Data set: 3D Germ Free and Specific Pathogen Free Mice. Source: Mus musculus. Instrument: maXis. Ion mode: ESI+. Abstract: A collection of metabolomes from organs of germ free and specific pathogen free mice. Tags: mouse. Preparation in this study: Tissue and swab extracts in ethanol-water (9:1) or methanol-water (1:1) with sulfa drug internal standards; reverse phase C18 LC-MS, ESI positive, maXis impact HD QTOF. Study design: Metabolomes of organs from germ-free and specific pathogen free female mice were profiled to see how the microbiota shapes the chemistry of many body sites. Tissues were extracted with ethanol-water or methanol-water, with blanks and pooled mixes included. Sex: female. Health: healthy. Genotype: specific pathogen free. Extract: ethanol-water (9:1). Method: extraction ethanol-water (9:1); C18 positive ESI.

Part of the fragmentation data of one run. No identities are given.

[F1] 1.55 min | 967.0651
#1 415.2638 88
#2 420.6566 97
#3 445.1806 110
#4 571.9484 92
#5 647.6943 143
#6 657.9946 125
#7 776.6819 147
#8 784.2622 132
#9 793.7319 99
#10 800.6128 99
#11 805.2767 92
#12 862.4109 79
#13 876.0838 81
#14 883.1053 97
#15 886.7952 94
#16 895.9526 103
#17 922.0088 999
#18 922.5594 83
#19 923.0184 391
#20 923.1875 99
#21 927.0146 134
#22 927.4384 97

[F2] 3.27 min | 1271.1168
#1 69.9466 42
#2 99.0877 36
#3 106.0654 100
#4 118.0656 38
#5 160.0429 111
#6 192.0508 60
#7 193.0502 34
#8 217.8474 36
#9 250.1830 47
#10 312.2227 38
#11 322.1207 37
#12 333.0929 59
#13 335.8716 42
#14 350.1163 999
#15 351.1202 266
#16 351.1863 42
#17 352.1144 124
#18 353.1351 42
#19 399.1316 35
#20 705.3039 36
#21 922.0110 61
#22 1109.5414 38

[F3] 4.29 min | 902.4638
#1 172.1109 52
#2 226.1213 99
#3 229.1813 53
#4 357.2130 999
#5 358.2172 191
#6 359.2150 109
#7 408.2337 61
#8 442.2541 54
#9 470.2903 86
#10 517.2007 54
#11 589.7511 57
#12 605.2656 66
#13 638.7410 55
#14 674.8573 56
#15 685.6306 57
#16 780.8820 54
#17 836.9244 57
#18 837.4221 61
#19 838.7876 53
#20 898.4373 81
#21 900.4369 53
#22 902.4689 98

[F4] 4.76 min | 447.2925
#1 49.9148 132
#2 86.0078 115
#3 116.0783 140
#4 139.0895 117
#5 155.0842 119
#6 175.1309 126
#7 180.1167 126
#8 209.1287 134
#9 211.1461 209
#10 213.1620 130
#11 227.1724 136
#12 238.0649 136
#13 260.9296 161
#14 262.1190 121
#15 269.1819 121
#16 285.1950 119
#17 288.2040 119
#18 396.3288 130
#19 404.1472 124
#20 427.2752 121
#21 445.2983 126
#22 447.2935 999

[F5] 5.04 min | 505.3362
#1 98.0969 85
#2 105.0722 105
#3 119.0819 102
#4 121.9088 87
#5 125.0631 108
#6 135.1212 100
#7 159.1156 93
#8 161.1329 99
#9 164.9401 103
#10 179.0726 85
#11 183.1172 107
#12 191.1812 92
#13 197.1347 110
#14 199.1129 96
#15 217.1587 105
#16 237.1030 96
#17 261.1804 164
#18 269.1169 97
#19 318.1624 87
#20 362.1976 90
#21 411.2477 111
#22 505.3331 999

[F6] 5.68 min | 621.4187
#1 118.1024 92
#2 127.0808 133
#3 142.0307 92
#4 149.9390 147
#5 173.1348 93
#6 259.9129 97
#7 271.1358 105
#8 292.9090 95
#9 307.2621 99
#10 315.7982 151
#11 335.0343 101
#12 377.3296 99
#13 437.1439 99
#14 478.0661 130
#15 483.2740 183
#16 484.0697 111
#17 505.0623 114
#18 511.1921 99
#19 538.0759 95
#20 547.0212 95
#21 600.2438 111
#22 621.4144 999

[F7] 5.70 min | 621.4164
#1 109.0996 99
#2 112.9957 113
#3 130.9983 115
#4 159.1004 90
#5 164.1163 99
#6 235.1204 90
#7 338.2363 117
#8 356.1920 95
#9 389.2571 110
#10 403.6517 97
#11 405.0947 101
#12 444.8704 94
#13 463.2271 117
#14 464.0147 94
#15 475.1755 130
#16 477.9873 92
#17 534.0346 110
#18 565.2085 101
#19 578.9918 92
#20 619.1498 113
#21 619.3229 92
#22 621.4189 999

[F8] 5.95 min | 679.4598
#1 81.0414 110
#2 117.0655 105
#3 142.9346 195
#4 151.0069 108
#5 159.1178 108
#6 164.9271 114
#7 249.1244 117
#8 274.1355 99
#9 348.3533 108
#10 370.9887 94
#11 373.1974 101
#12 421.2357 106
#13 459.4441 112
#14 467.2873 119
#15 494.1938 101
#16 525.2874 99
#17 582.9923 108
#18 589.3885 94
#19 597.8884 99
#20 649.1926 112
#21 663.8407 112
#22 679.4591 999

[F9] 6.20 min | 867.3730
#1 159.1106 26
#2 161.1859 26
#3 193.8357 30
#4 228.8987 31
#5 303.0502 23
#6 325.2790 22
#7 340.1808 31
#8 368.9820 24
#9 446.2557 24
#10 452.8390 36
#11 453.1681 999
#12 453.2453 53
#13 454.1721 340
#14 455.1745 137
#15 456.1677 89
#16 456.9185 27
#17 457.1740 28
#18 489.1566 31
#19 573.1337 24
#20 629.2371 28
#21 736.3209 27
#22 833.2820 23

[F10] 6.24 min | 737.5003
#1 99.9820 150
#2 117.0934 146
#3 181.1024 111
#4 227.1543 157
#5 278.1125 113
#6 358.1793 128
#7 432.2613 135
#8 437.0770 120
#9 437.1919 457
#10 438.1984 122
#11 438.2872 115
#12 448.5086 113
#13 507.2846 109
#14 511.1647 107
#15 516.7754 113
#16 528.1936 176
#17 548.2861 131
#18 562.5886 124
#19 589.1088 124
#20 686.3694 104
#21 699.4034 111
#22 737.4990 999

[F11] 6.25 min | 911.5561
#1 127.0403 93
#2 134.0233 69
#3 277.1156 49
#4 283.1976 68
#5 289.9038 50
#6 310.9664 59
#7 328.0450 80
#8 344.8414 52
#9 359.1769 57
#10 376.2643 49
#11 405.2227 58
#12 437.1943 999
#13 437.5218 54
#14 438.1956 260
#15 439.1991 156
#16 498.2855 49
#17 589.6251 76
#18 611.3445 59
#19 633.2366 55
#20 648.0688 54
#21 707.2741 54
#22 909.1805 82

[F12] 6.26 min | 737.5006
#1 169.0706 106
#2 179.0298 94
#3 184.0673 126
#4 228.9736 108
#5 230.0607 99
#6 260.1723 96
#7 270.1905 112
#8 281.0141 115
#9 314.8167 94
#10 335.1214 94
#11 349.1961 97
#12 352.2003 112
#13 368.8288 94
#14 423.7078 96
#15 437.1927 344
#16 438.1949 231
#17 451.1690 130
#18 492.1081 96
#19 602.9835 110
#20 679.2430 115
#21 734.6864 96
#22 737.4979 999

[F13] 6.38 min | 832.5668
#1 93.0657 55
#2 155.0149 56
#3 198.0507 57
#4 213.0275 57
#5 268.2657 77
#6 299.2570 257
#7 300.2616 53
#8 379.2250 63
#9 401.2591 53
#10 402.3548 56
#11 422.2643 128
#12 423.2787 86
#13 437.1905 228
#14 438.1999 130
#15 438.3562 117
#16 440.2767 999
#17 440.3505 101
#18 441.2797 253
#19 442.2999 47
#20 487.2103 62
#21 572.2197 67
#22 598.8709 47

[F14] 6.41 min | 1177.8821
#1 195.1384 57
#2 215.1769 79
#3 271.7481 59
#4 357.2796 999
#5 358.2813 322
#6 375.2923 387
#7 376.2910 227
#8 393.3044 105
#9 474.2573 60
#10 701.3920 73
#11 746.4520 63
#12 749.5637 64
#13 767.5772 81
#14 768.5798 172
#15 769.6058 66
#16 785.2903 66
#17 785.5926 767
#18 785.7717 60
#19 786.5945 487
#20 786.6866 79
#21 787.6020 124
#22 804.9554 66

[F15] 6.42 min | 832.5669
#1 233.1190 94
#2 299.2242 102
#3 299.2581 202
#4 300.2620 97
#5 332.1621 90
#6 358.3006 96
#7 374.7427 99
#8 376.1409 110
#9 379.2228 110
#10 380.2231 97
#11 422.2657 199
#12 423.2723 105
#13 437.1925 493
#14 438.1932 282
#15 438.3571 94
#16 440.2768 999
#17 441.2778 281
#18 442.2704 84
#19 444.2290 85
#20 626.3921 94
#21 643.1896 85
#22 702.3503 87

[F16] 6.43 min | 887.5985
#1 103.0745 117
#2 295.1360 119
#3 334.2340 105
#4 357.2767 121
#5 358.2824 143
#6 415.2786 184
#7 437.1933 117
#8 438.1873 110
#9 467.2531 105
#10 493.2531 116
#11 494.3193 117
#12 495.2107 105
#13 495.3076 999
#14 496.3081 338
#15 498.2766 107
#16 562.3057 110
#17 589.2052 121
#18 625.5466 108
#19 670.2892 152
#20 723.1210 107
#21 823.5600 112
#22 843.4219 110

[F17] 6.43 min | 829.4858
#1 95.0843 102
#2 143.0820 98
#3 165.0318 107
#4 283.0304 91
#5 299.2579 277
#6 299.3239 120
#7 422.2666 173
#8 436.2130 107
#9 436.2545 95
#10 437.1907 999
#11 437.2579 93
#12 437.2874 123
#13 438.0666 138
#14 438.1938 111
#15 439.1978 120
#16 440.2765 365
#17 440.7209 105
#18 482.9765 88
#19 503.1962 88
#20 519.7213 91
#21 790.3139 102
#22 807.4782 100

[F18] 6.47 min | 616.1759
#1 88.9021 137
#2 123.0835 146
#3 136.9154 120
#4 145.0504 168
#5 173.0196 134
#6 193.1912 122
#7 271.1127 141
#8 286.0717 125
#9 296.1273 153
#10 384.2455 137
#11 421.0197 208
#12 441.1634 120
#13 467.2918 127
#14 556.1899 120
#15 557.1632 283
#16 557.2593 122
#17 558.1701 278
#18 558.2358 125
#19 559.1990 120
#20 599.1676 117
#21 614.1934 160
#22 616.1759 999

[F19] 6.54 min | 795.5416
#1 117.0979 140
#2 120.9799 116
#3 151.0853 157
#4 237.1428 112
#5 258.8405 112
#6 308.2316 131
#7 337.1225 150
#8 387.1308 102
#9 393.2917 127
#10 394.9018 140
#11 433.9827 125
#12 440.3709 97
#13 444.2002 127
#14 467.3524 104
#15 477.1887 97
#16 525.3109 114
#17 529.3369 110
#18 605.8919 102
#19 652.5202 102
#20 692.0584 110
#21 694.2145 106
#22 795.5428 999

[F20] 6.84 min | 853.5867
#1 57.9940 118
#2 104.1052 172
#3 105.1129 151
#4 117.0921 191
#5 233.1405 111
#6 235.1846 103
#7 275.1043 107
#8 377.2254 105
#9 406.6689 124
#10 416.0100 103
#11 470.1283 103
#12 478.3488 97
#13 481.3271 113
#14 518.3313 141
#15 518.3768 120
#16 519.3181 107
#17 553.4186 136
#18 625.2292 138
#19 630.2694 101
#20 691.1853 117
#21 849.7909 101
#22 853.5858 999

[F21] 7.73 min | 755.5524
#1 81.0684 154
#2 157.1213 168
#3 164.9273 152
#4 173.1610 134
#5 184.0736 999
#6 185.0780 214
#7 206.1842 129
#8 219.1728 143
#9 247.2062 251
#10 293.2006 129
#11 294.1333 131
#12 297.1239 131
#13 300.2570 129
#14 301.1390 391
#15 312.8942 143
#16 346.3126 150
#17 353.2945 170
#18 457.3168 138
#19 458.3334 147
#20 480.3726 136
#21 624.3101 147
#22 752.5480 131

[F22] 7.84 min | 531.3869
#1 140.0664 77
#2 193.9628 71
#3 236.2556 118
#4 254.8199 78
#5 263.1369 113
#6 311.2013 66
#7 322.2455 104
#8 333.2536 89
#9 336.0901 146
#10 343.2044 84
#11 350.8734 69
#12 381.1695 84
#13 385.1734 58
#14 405.1627 98
#15 413.3259 78
#16 433.1214 60
#17 443.2576 71
#18 463.1928 86
#19 490.3217 64
#20 517.2003 87
#21 527.4995 60
#22 531.3882 999

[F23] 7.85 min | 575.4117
#1 135.0008 105
#2 158.9047 119
#3 182.9555 115
#4 184.0650 123
#5 189.0142 94
#6 189.0853 121
#7 215.1214 110
#8 229.1841 132
#9 243.2825 132
#10 292.2234 130
#11 313.2137 123
#12 335.0376 110
#13 338.2434 101
#14 351.2531 119
#15 400.2599 97
#16 401.2827 137
#17 457.3361 117
#18 533.2950 94
#19 552.0906 135
#20 555.2759 103
#21 557.3670 110
#22 575.4116 999

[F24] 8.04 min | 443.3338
#1 121.1024 149
#2 122.9160 97
#3 134.9224 108
#4 146.1082 112
#5 149.0155 138
#6 153.1348 123
#7 161.1303 101
#8 177.1650 110
#9 180.1487 112
#10 182.9530 132
#11 184.9524 183
#12 197.0955 117
#13 229.1873 93
#14 231.2147 121
#15 233.1768 104
#16 235.1205 136
#17 235.8465 125
#18 373.3014 119
#19 377.3913 123
#20 399.2429 95
#21 423.3602 117
#22 443.3334 999

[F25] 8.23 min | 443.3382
#1 107.0990 131
#2 123.1145 128
#3 131.0849 133
#4 135.1173 117
#5 151.0779 135
#6 161.1328 176
#7 163.1451 117
#8 178.1692 124
#9 179.1098 133
#10 190.1668 259
#11 203.1469 117
#12 203.1781 133
#13 205.0895 124
#14 224.1000 121
#15 227.1845 144
#16 232.1763 131
#17 245.1280 126
#18 252.2027 128
#19 383.2216 119
#20 399.2271 142
#21 425.3382 163
#22 443.3321 999

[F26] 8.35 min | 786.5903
#1 155.8749 123
#2 158.0840 83
#3 172.7896 95
#4 184.0722 999
#5 185.0724 88
#6 229.0669 82
#7 290.2357 88
#8 349.2556 97
#9 355.2697 112
#10 367.2310 106
#11 392.2841 99
#12 409.2583 126
#13 455.1976 90
#14 485.3299 88
#15 542.2289 78
#16 545.0422 77
#17 546.3052 92
#18 549.0359 119
#19 553.3902 87
#20 740.1223 111
#21 781.5539 80
#22 784.5734 124

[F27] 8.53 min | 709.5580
#1 145.1870 41
#2 153.0683 43
#3 184.0749 73
#4 200.7711 39
#5 221.1133 39
#6 242.8147 39
#7 312.2578 46
#8 350.2802 39
#9 350.3227 39
#10 351.1975 38
#11 351.2517 136
#12 352.2564 49
#13 353.2657 999
#14 353.3428 42
#15 354.2644 232
#16 355.1836 40
#17 379.2823 699
#18 379.3484 45
#19 380.2851 158
#20 399.3064 43
#21 413.3179 41
#22 707.5507 40

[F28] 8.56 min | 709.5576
#1 93.0754 109
#2 189.1731 117
#3 227.2655 113
#4 244.1487 94
#5 269.0712 94
#6 276.9704 104
#7 343.3116 111
#8 349.2242 168
#9 349.2615 113
#10 351.2425 220
#11 352.2454 155
#12 353.1787 94
#13 353.2664 903
#14 354.2752 240
#15 356.1586 94
#16 363.9550 98
#17 379.2805 999
#18 380.2814 166
#19 380.3295 111
#20 381.2818 117
#21 413.2157 128
#22 707.2961 113

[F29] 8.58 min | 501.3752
#1 140.0712 65
#2 154.0734 65
#3 168.0719 75
#4 199.0538 88
#5 209.0770 66
#6 209.1172 96
#7 214.1140 66
#8 228.1532 90
#9 229.0338 87
#10 246.9957 90
#11 307.9802 79
#12 364.1368 62
#13 368.2794 74
#14 382.7742 78
#15 399.3660 74
#16 447.3477 71
#17 456.2756 72
#18 463.3208 63
#19 472.9727 71
#20 491.3833 59
#21 497.1460 60
#22 501.3755 999

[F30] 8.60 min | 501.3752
#1 107.0826 86
#2 141.0540 94
#3 141.0776 77
#4 165.1597 109
#5 187.0736 92
#6 197.0788 84
#7 212.9753 107
#8 223.1017 127
#9 227.1575 131
#10 251.9091 82
#11 315.1591 118
#12 325.1354 105
#13 360.1649 86
#14 372.1770 86
#15 373.2170 79
#16 412.2761 103
#17 415.2399 81
#18 463.3083 111
#19 467.8681 90
#20 472.3246 122
#21 474.2274 88
#22 501.3771 999

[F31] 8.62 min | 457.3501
#1 95.0845 170
#2 103.0363 126
#3 111.0769 133
#4 137.1296 103
#5 147.1288 103
#6 149.1321 156
#7 162.0274 156
#8 165.0897 112
#9 169.1225 119
#10 192.1870 147
#11 193.0533 110
#12 205.1237 145
#13 212.0510 107
#14 212.0916 131
#15 215.0488 107
#16 223.1993 138
#17 262.1000 114
#18 307.1890 124
#19 372.2244 128
#20 373.1595 138
#21 400.7937 119
#22 457.3495 999

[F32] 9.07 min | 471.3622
#1 109.0994 105
#2 123.0922 98
#3 149.1320 137
#4 166.1725 113
#5 189.1567 102
#6 200.9144 94
#7 228.1799 90
#8 245.1804 119
#9 271.1844 96
#10 307.1256 98
#11 325.1707 102
#12 327.2422 115
#13 344.7192 128
#14 346.3228 102
#15 357.1564 92
#16 359.2481 90
#17 363.1620 100
#18 409.3430 98
#19 425.3250 90
#20 468.3532 94
#21 469.3062 92
#22 471.3615 999

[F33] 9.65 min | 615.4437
#1 145.8320 130
#2 185.8927 101
#3 186.0690 97
#4 194.0182 95
#5 237.1090 95
#6 245.2088 108
#7 261.1673 97
#8 333.2827 108
#9 335.1216 106
#10 361.0935 108
#11 414.2682 114
#12 460.2245 106
#13 477.3925 101
#14 496.2688 125
#15 507.2669 108
#16 571.1884 104
#17 573.3474 125
#18 594.4040 104
#19 609.5571 119
#20 611.8966 151
#21 612.3941 119
#22 615.4454 999

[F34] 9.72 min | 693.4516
#1 108.0887 101
#2 153.0986 112
#3 154.0857 94
#4 184.0816 101
#5 209.0733 99
#6 211.0926 149
#7 227.1245 147
#8 282.1917 89
#9 330.2992 88
#10 355.2599 103
#11 362.2692 98
#12 392.8816 102
#13 437.2154 275
#14 441.1976 106
#15 505.2498 108
#16 505.3464 269
#17 506.3469 118
#18 506.3801 103
#19 574.2234 86
#20 579.2502 103
#21 691.4559 92
#22 693.4557 999

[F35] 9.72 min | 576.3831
#1 109.1017 158
#2 144.0825 142
#3 248.9552 139
#4 254.9850 139
#5 293.1691 158
#6 294.1535 161
#7 304.3004 166
#8 324.3257 150
#9 361.2597 142
#10 403.3603 139
#11 421.2197 177
#12 455.1553 153
#13 459.2569 224
#14 485.4482 172
#15 489.2968 145
#16 489.3671 147
#17 529.4418 156
#18 558.4145 287
#19 573.4235 232
#20 574.3643 156
#21 574.8286 158
#22 576.3866 999

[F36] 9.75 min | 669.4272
#1 87.0470 190
#2 118.0829 131
#3 136.0678 152
#4 175.0941 140
#5 200.1207 240
#6 203.1247 242
#7 204.1324 167
#8 208.1038 129
#9 226.1071 125
#10 249.1121 117
#11 258.1582 236
#12 261.1671 225
#13 285.1548 123
#14 351.1306 121
#15 374.6776 129
#16 415.2601 119
#17 439.3702 136
#18 483.3542 167
#19 534.3565 123
#20 653.4619 307
#21 667.4448 181
#22 669.4252 999

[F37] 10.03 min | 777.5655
#1 44.9721 94
#2 116.0675 94
#3 117.0891 102
#4 139.0753 90
#5 140.9571 102
#6 146.9819 92
#7 156.9812 108
#8 157.1032 102
#9 162.9089 85
#10 186.1236 94
#11 234.1794 87
#12 258.1689 111
#13 261.1703 94
#14 394.7512 96
#15 399.1631 90
#16 429.1877 102
#17 431.7159 97
#18 437.2432 113
#19 545.3622 92
#20 724.1262 87
#21 733.0545 96
#22 777.5731 999

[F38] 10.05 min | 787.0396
#1 115.0781 131
#2 168.9259 138
#3 175.1335 122
#4 176.1293 133
#5 184.0720 999
#6 185.0724 138
#7 190.9350 126
#8 204.1596 129
#9 215.1442 126
#10 244.1639 140
#11 246.1841 133
#12 261.1737 154
#13 376.0447 126
#14 403.3204 133
#15 430.7296 143
#16 450.7217 136
#17 563.3718 122
#18 596.5043 136
#19 658.6529 124
#20 784.0567 178
#21 784.5936 367
#22 785.4879 126

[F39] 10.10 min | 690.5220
#1 87.0434 471
#2 103.0464 454
#3 109.0997 545
#4 157.1209 429
#5 183.1226 487
#6 200.1240 644
#7 226.9510 421
#8 235.1695 413
#9 249.1469 487
#10 267.2809 487
#11 301.2948 421
#12 342.1966 454
#13 431.9355 413
#14 453.3552 413
#15 455.3424 446
#16 464.8335 429
#17 518.7347 404
#18 523.0128 471
#19 538.5466 504
#20 687.4410 825
#21 688.2698 413
#22 690.5207 999

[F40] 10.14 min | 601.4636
#1 111.0477 105
#2 115.0740 101
#3 133.0886 99
#4 133.1070 126
#5 135.0034 107
#6 135.0866 126
#7 140.0925 111
#8 178.9690 97
#9 229.0006 112
#10 283.2049 99
#11 295.1435 92
#12 309.9303 93
#13 322.2247 103
#14 335.2494 99
#15 342.7670 112
#16 365.0027 92
#17 377.1640 99
#18 432.7500 95
#19 435.3549 92
#20 534.0999 95
#21 598.4877 92
#22 601.4647 999

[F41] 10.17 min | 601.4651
#1 131.0896 119
#2 145.9666 101
#3 148.0345 132
#4 151.0829 113
#5 178.1190 103
#6 183.2114 107
#7 191.1056 115
#8 244.9757 107
#9 248.1094 136
#10 261.0584 101
#11 283.1714 109
#12 286.8123 136
#13 319.2236 122
#14 343.1461 132
#15 403.1972 115
#16 411.3164 103
#17 433.0807 169
#18 433.3704 101
#19 486.5750 105
#20 519.9081 105
#21 561.0065 107
#22 601.4634 999

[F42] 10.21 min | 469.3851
#1 80.9467 69
#2 93.0678 82
#3 107.9690 95
#4 121.0631 81
#5 175.0338 69
#6 184.8996 67
#7 247.1397 76
#8 261.1226 61
#9 263.2405 86
#10 282.0685 85
#11 315.1628 68
#12 323.2423 81
#13 345.1853 92
#14 357.1467 64
#15 370.1858 56
#16 379.3056 60
#17 385.3925 57
#18 413.2578 58
#19 427.3661 54
#20 455.3848 68
#21 467.5375 61
#22 469.3866 999

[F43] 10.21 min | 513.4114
#1 183.9467 68
#2 207.1730 67
#3 283.2717 80
#4 298.2215 59
#5 310.1752 73
#6 336.7973 58
#7 367.2010 59
#8 379.7935 66
#9 381.7928 53
#10 387.2562 53
#11 399.9904 69
#12 411.3123 68
#13 413.2740 57
#14 427.1442 63
#15 427.2551 55
#16 443.2499 52
#17 450.2708 55
#18 465.1679 59
#19 469.3617 52
#20 487.7727 54
#21 504.1071 53
#22 513.4124 999

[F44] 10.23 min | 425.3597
#1 90.9721 114
#2 121.0936 72
#3 149.0422 100
#4 169.0578 112
#5 189.0390 96
#6 198.9949 112
#7 203.0421 63
#8 207.0984 75
#9 242.8489 91
#10 308.2768 56
#11 324.3180 73
#12 335.1034 68
#13 345.8057 68
#14 361.1577 70
#15 365.1618 89
#16 368.3366 58
#17 382.3115 66
#18 387.1776 58
#19 411.3563 98
#20 421.2198 58
#21 423.3357 65
#22 425.3577 999

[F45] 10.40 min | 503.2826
#1 92.9815 112
#2 93.9520 138
#3 107.9648 150
#4 159.0353 119
#5 171.1319 145
#6 184.0788 131
#7 220.1716 134
#8 227.1337 172
#9 242.8459 124
#10 284.8194 131
#11 308.8357 119
#12 309.1327 136
#13 335.2164 117
#14 347.1787 119
#15 360.3462 131
#16 379.0036 122
#17 445.2315 134
#18 457.2877 238
#19 463.4201 145
#20 500.3427 160
#21 501.3702 320
#22 503.2847 999

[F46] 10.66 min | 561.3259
#1 107.9710 104
#2 133.9752 106
#3 175.0310 104
#4 203.0705 113
#5 221.0189 145
#6 225.1368 122
#7 225.9219 96
#8 251.0549 113
#9 255.1566 102
#10 282.2687 100
#11 310.3145 137
#12 310.8300 96
#13 349.9621 109
#14 380.0064 104
#15 387.2090 96
#16 394.9452 104
#17 443.3125 117
#18 487.3467 100
#19 515.3030 100
#20 559.3812 380
#21 559.5156 999
#22 561.3279 284

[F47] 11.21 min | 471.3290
#1 80.9502 201
#2 87.0971 139
#3 90.9758 126
#4 174.0802 121
#5 184.8886 107
#6 190.8994 142
#7 193.0090 142
#8 220.8829 104
#9 237.0661 115
#10 261.1320 107
#11 332.7749 121
#12 337.8052 150
#13 343.2561 107
#14 367.2540 126
#15 371.1652 107
#16 395.1466 161
#17 413.2978 150
#18 425.2848 118
#19 426.7988 161
#20 432.1211 121
#21 469.3869 121
#22 471.3283 999

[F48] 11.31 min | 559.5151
#1 89.0615 217
#2 135.0009 102
#3 198.0874 119
#4 206.8925 170
#5 231.9339 108
#6 242.8498 137
#7 269.8574 108
#8 280.9742 130
#9 285.0708 155
#10 357.1344 122
#11 360.0441 117
#12 370.9201 113
#13 389.1435 119
#14 390.1755 117
#15 391.2560 139
#16 413.0674 168
#17 423.2047 137
#18 443.7015 119
#19 457.4057 115
#20 515.3112 338
#21 555.9324 135
#22 559.5151 999

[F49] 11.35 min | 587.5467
#1 80.9467 122
#2 122.9359 108
#3 162.0501 86
#4 184.8887 161
#5 226.9514 112
#6 236.9163 91
#7 244.8418 93
#8 246.8428 96
#9 252.8755 106
#10 285.9543 117
#11 303.1919 106
#12 312.9574 132
#13 337.1700 100
#14 357.1609 103
#15 400.2287 94
#16 421.2444 122
#17 448.3028 91
#18 470.1757 115
#19 566.4904 89
#20 585.4598 101
#21 585.8812 91
#22 587.5496 999

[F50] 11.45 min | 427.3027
#1 158.9651 146
#2 179.8768 129
#3 181.0812 135
#4 210.0814 122
#5 226.9464 120
#6 244.8302 197
#7 255.9765 157
#8 261.0743 131
#9 276.9604 137
#10 302.1371 137
#11 326.3230 131
#12 341.1859 126
#13 357.1478 224
#14 357.1861 131
#15 358.2323 129
#16 359.2263 135
#17 371.1628 197
#18 372.0237 129
#19 381.4454 137
#20 424.4736 137
#21 425.2886 137
#22 427.3042 999

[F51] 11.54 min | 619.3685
#1 134.0191 261
#2 153.0490 139
#3 164.9250 131
#4 175.9978 144
#5 218.8642 122
#6 232.0586 120
#7 243.8478 109
#8 295.9194 124
#9 318.8510 131
#10 347.9240 115
#11 357.1953 109
#12 371.1583 111
#13 379.3524 157
#14 514.9753 111
#15 535.4471 113
#16 559.5154 122
#17 573.3518 139
#18 574.3613 115
#19 594.9094 155
#20 616.6461 111
#21 617.4073 146
#22 619.3626 999

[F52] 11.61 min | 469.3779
#1 120.9887 456
#2 138.9021 403
#3 151.0975 587
#4 176.0590 517
#5 189.0200 421
#6 191.1605 447
#7 207.0356 421
#8 210.0498 482
#9 218.0325 359
#10 259.1252 359
#11 261.0647 491
#12 273.9779 464
#13 284.8529 421
#14 287.1710 491
#15 305.8039 508
#16 310.3151 473
#17 343.2309 394
#18 403.0094 464
#19 466.5321 754
#20 467.3729 482
#21 467.5252 412
#22 469.3783 999

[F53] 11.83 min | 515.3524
#1 94.0211 140
#2 107.9625 117
#3 148.9804 109
#4 149.0977 101
#5 175.0543 98
#6 177.0668 105
#7 184.8964 94
#8 206.8922 103
#9 242.8918 115
#10 242.9228 109
#11 283.1773 121
#12 283.2557 119
#13 286.0412 136
#14 318.7860 113
#15 326.8145 98
#16 383.1237 105
#17 426.8063 98
#18 449.3000 107
#19 457.3243 117
#20 470.3170 109
#21 507.8618 126
#22 515.3539 999

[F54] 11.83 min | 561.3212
#1 76.0093 169
#2 135.0032 233
#3 156.9985 123
#4 158.9588 116
#5 166.9216 116
#6 174.0537 116
#7 176.0690 138
#8 200.9539 161
#9 209.0307 119
#10 226.9525 121
#11 255.9219 116
#12 255.9792 121
#13 313.0060 119
#14 373.0128 123
#15 461.3332 127
#16 470.4895 157
#17 515.3340 142
#18 557.0523 146
#19 559.3812 514
#20 559.4459 220
#21 559.5182 764
#22 561.3265 999

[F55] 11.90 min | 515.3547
#1 113.8382 99
#2 144.1491 123
#3 158.9648 116
#4 176.0650 216
#5 184.8928 103
#6 210.1301 118
#7 219.9146 114
#8 225.0619 91
#9 226.8876 95
#10 256.2624 106
#11 289.8360 89
#12 297.1302 89
#13 298.9971 104
#14 303.1084 97
#15 309.8280 93
#16 316.2359 114
#17 384.9937 99
#18 411.2711 93
#19 469.3047 192
#20 477.3529 116
#21 513.4090 196
#22 515.3504 999

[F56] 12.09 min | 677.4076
#1 58.0865 165
#2 135.0059 126
#3 170.9632 144
#4 213.0193 156
#5 216.9248 123
#6 222.9622 142
#7 226.9543 249
#8 239.0234 128
#9 253.2270 130
#10 256.9065 128
#11 268.0130 126
#12 286.9844 221
#13 304.8146 137
#14 313.1796 123
#15 353.0561 133
#16 371.2542 140
#17 405.3039 128
#18 476.9812 144
#19 607.4011 140
#20 631.4140 137
#21 675.8041 140
#22 677.4126 999

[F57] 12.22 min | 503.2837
#1 46.9179 101
#2 140.9623 89
#3 162.0152 103
#4 165.0886 96
#5 165.1499 94
#6 174.0100 146
#7 184.7784 91
#8 193.1366 86
#9 199.2059 86
#10 216.9220 88
#11 233.1503 81
#12 242.1036 80
#13 301.2092 81
#14 333.9483 94
#15 371.1587 157
#16 399.2326 83
#17 428.3435 89
#18 433.3092 83
#19 434.9700 94
#20 443.3095 96
#21 457.2731 109
#22 503.2812 999

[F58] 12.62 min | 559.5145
#1 90.9803 163
#2 126.9709 138
#3 132.9829 163
#4 144.0753 193
#5 158.9621 187
#6 178.9713 152
#7 191.0339 160
#8 224.8772 147
#9 226.9507 288
#10 242.9262 147
#11 251.1586 160
#12 293.1316 141
#13 328.2575 190
#14 379.2083 152
#15 411.0215 198
#16 411.2674 144
#17 444.1579 157
#18 467.4337 166
#19 515.3236 429
#20 556.4807 157
#21 556.5276 166
#22 559.5192 999

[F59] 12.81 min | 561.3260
#1 90.9766 198
#2 96.9272 162
#3 162.9983 187
#4 165.0145 178
#5 190.9054 162
#6 203.0256 170
#7 226.1287 167
#8 229.0405 159
#9 242.2923 167
#10 298.0229 162
#11 310.3368 195
#12 326.9417 165
#13 358.1655 181
#14 371.1662 148
#15 425.2286 189
#16 457.2860 170
#17 513.4747 162
#18 515.3181 151
#19 559.3812 999
#20 559.5188 689
#21 559.5911 154
#22 561.3285 746

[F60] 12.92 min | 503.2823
#1 82.9424 116
#2 90.9741 143
#3 148.9842 110
#4 151.0781 137
#5 158.9653 114
#6 188.0267 116
#7 193.1225 125
#8 216.9217 107
#9 230.8790 114
#10 233.0073 141
#11 291.2159 128
#12 294.8841 141
#13 387.1822 116
#14 444.2972 110
#15 457.2752 231
#16 457.4008 116
#17 458.2913 284
#18 459.2877 130
#19 501.3428 202
#20 501.3825 148
#21 501.4550 110
#22 503.2822 999

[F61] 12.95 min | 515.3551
#1 89.0577 126
#2 90.9730 122
#3 102.0899 113
#4 174.0485 122
#5 176.0642 140
#6 182.0826 138
#7 183.1383 130
#8 256.2623 109
#9 256.2909 128
#10 262.8981 130
#11 282.0978 113
#12 314.2170 134
#13 318.7967 124
#14 321.8634 136
#15 348.0748 128
#16 381.7942 128
#17 426.2028 130
#18 445.1508 152
#19 475.0406 117
#20 512.4969 152
#21 513.3237 117
#22 515.3508 999

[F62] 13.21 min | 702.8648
#1 134.0259 55
#2 135.0011 108
#3 158.9637 229
#4 159.9606 52
#5 161.0220 53
#6 185.8821 53
#7 191.1001 57
#8 216.9274 116
#9 226.9513 999
#10 227.9561 57
#11 294.9351 177
#12 315.1805 59
#13 362.9269 308
#14 364.9760 50
#15 385.7282 54
#16 386.9160 57
#17 407.0581 67
#18 412.7650 55
#19 430.9101 146
#20 431.9149 58
#21 447.9058 55
#22 649.4016 54

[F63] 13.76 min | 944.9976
#1 170.9446 813
#2 189.0472 627
#3 208.9822 557
#4 210.9697 790
#5 245.0097 511
#6 248.9051 615
#7 289.9345 534
#8 322.9419 534
#9 365.1086 546
#10 441.9281 557
#11 463.0605 511
#12 516.9656 999
#13 671.3245 592
#14 707.4650 569
#15 726.7288 709
#16 789.9792 662
#17 807.7217 720
#18 809.3948 825
#19 829.8534 639
#20 864.1288 731
#21 900.6660 569
#22 944.9960 894
